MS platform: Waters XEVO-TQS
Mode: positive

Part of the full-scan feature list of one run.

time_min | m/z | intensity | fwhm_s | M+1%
7.22 | 848.336 | 1.3e8 | 12 | -
7.22 | 848.400 | 1.3e8 | 12 | -
7.22 | 848.464 | 1.3e8 | 10 | -
7.22 | 848.528 | 1.3e8 | 10 | -
7.22 | 848.592 | 1.3e8 | 10 | -
7.22 | 848.656 | 1.3e8 | 10 | -
7.22 | 848.720 | 1.3e8 | 10 | -
7.22 | 848.208 | 1.3e8 | 29 | -
7.22 | 848.784 | 1.3e8 | 10 | -
7.22 | 848.912 | 1.3e8 | 10 | -
7.22 | 848.976 | 1.3e8 | 10 | -
7.22 | 849.040 | 1.3e8 | 10 | -
7.22 | 849.104 | 1.3e8 | 10 | -
7.22 | 849.168 | 1.3e8 | 10 | -
7.22 | 849.232 | 1.3e8 | 10 | -
7.22 | 849.296 | 1.3e8 | 8 | -
7.22 | 848.848 | 1.3e8 | 10 | -
7.22 | 848.144 | 1.3e8 | 14 | -
7.22 | 847.568 | 1.3e8 | 6 | -
7.22 | 847.632 | 1.3e8 | 10 | -
7.22 | 847.696 | 1.3e8 | 10 | -
7.22 | 847.760 | 1.3e8 | 12 | -
7.22 | 847.824 | 1.3e8 | 12 | -
7.22 | 847.888 | 1.3e8 | 14 | -
7.22 | 847.952 | 1.3e8 | 14 | -
7.22 | 848.016 | 1.3e8 | 14 | -
7.22 | 848.080 | 1.3e8 | 29 | -
7.22 | 760.329 | 1.3e8 | 16 | -
7.22 | 760.265 | 1.3e8 | 18 | -
7.22 | 760.137 | 1.3e8 | 31 | -
7.22 | 760.201 | 1.3e8 | 18 | -
7.22 | 761.097 | 1.3e8 | 14 | -
7.22 | 761.161 | 1.3e8 | 8 | -
7.22 | 761.225 | 1.3e8 | 8 | -
7.22 | 761.289 | 1.3e8 | 8 | -
7.22 | 761.353 | 1.3e8 | 8 | -
7.22 | 761.417 | 1.3e8 | 8 | -
7.22 | 761.545 | 1.3e8 | 8 | -
7.22 | 761.609 | 1.3e8 | 6 | -
7.22 | 760.521 | 1.3e8 | 16 | -
7.22 | 760.457 | 1.3e8 | 16 | -
7.22 | 760.649 | 1.3e8 | 16 | -
7.22 | 760.713 | 1.3e8 | 16 | -
7.22 | 760.777 | 1.3e8 | 14 | -
7.22 | 760.585 | 1.3e8 | 14 | -
7.22 | 760.841 | 1.3e8 | 14 | -
7.22 | 760.905 | 1.3e8 | 16 | -
7.26 | 628.350 | 1.3e8 | 10 | -
7.26 | 628.414 | 1.3e8 | 8 | -
7.26 | 628.478 | 1.3e8 | 8 | -
7.26 | 628.542 | 1.3e8 | 8 | -
7.26 | 628.670 | 1.3e8 | 8 | -
7.26 | 628.286 | 1.3e8 | 10 | -
7.26 | 628.222 | 1.3e8 | 10 | -
7.26 | 627.582 | 1.3e8 | 10 | -
7.26 | 627.646 | 1.3e8 | 10 | -
7.26 | 627.710 | 1.3e8 | 10 | -
7.26 | 627.774 | 1.3e8 | 10 | -
7.26 | 627.838 | 1.3e8 | 10 | -
7.26 | 627.902 | 1.3e8 | 10 | -
7.26 | 627.966 | 1.3e8 | 10 | -
7.26 | 628.030 | 1.3e8 | 10 | -
7.26 | 628.094 | 1.3e8 | 12 | -
7.26 | 628.158 | 1.3e8 | 10 | -
7.26 | 583.739 | 1.3e8 | 8 | -
7.26 | 583.803 | 1.3e8 | 8 | -
7.26 | 583.995 | 1.3e8 | 8 | -
7.26 | 584.059 | 1.3e8 | 8 | -
7.26 | 583.867 | 1.3e8 | 8 | -
7.26 | 144.408 | 1.3e8 | 389 | -
7.26 | 584.187 | 1.3e8 | 8 | -
7.32 | 268.962 | 1.3e8 | 35 | -
7.36 | 269.026 | 1.3e8 | 33 | -
7.36 | 268.898 | 1.3e8 | 35 | -
7.36 | 268.833 | 1.3e8 | 35 | -
7.36 | 268.706 | 1.3e8 | 31 | -
7.36 | 268.641 | 1.3e8 | 31 | -
7.36 | 268.770 | 1.3e8 | 33 | -
7.36 | 269.090 | 1.3e8 | 33 | -
7.36 | 269.154 | 1.3e8 | 33 | -
7.36 | 269.218 | 1.3e8 | 33 | -
7.36 | 269.346 | 1.3e8 | 29 | -
7.46 | 633.791 | 1.3e8 | 8 | -
7.46 | 633.855 | 1.3e8 | 8 | -
7.46 | 633.919 | 1.3e8 | 8 | -
7.46 | 633.983 | 1.3e8 | 8 | -
7.46 | 634.111 | 1.3e8 | 8 | -
7.46 | 634.175 | 1.3e8 | 8 | -
7.46 | 634.239 | 1.3e8 | 8 | -
7.46 | 634.303 | 1.3e8 | 8 | -
7.46 | 634.367 | 1.3e8 | 8 | -
7.46 | 634.431 | 1.3e8 | 8 | -
7.46 | 634.047 | 1.3e8 | 8 | -
7.46 | 589.755 | 1.3e8 | 8 | -
7.46 | 589.819 | 1.3e8 | 8 | -
7.46 | 589.883 | 1.3e8 | 8 | -
7.46 | 589.947 | 1.3e8 | 8 | -
7.46 | 590.011 | 1.3e8 | 8 | -
7.46 | 590.075 | 1.3e8 | 8 | -
7.46 | 359.337 | 1.3e8 | 147 | -
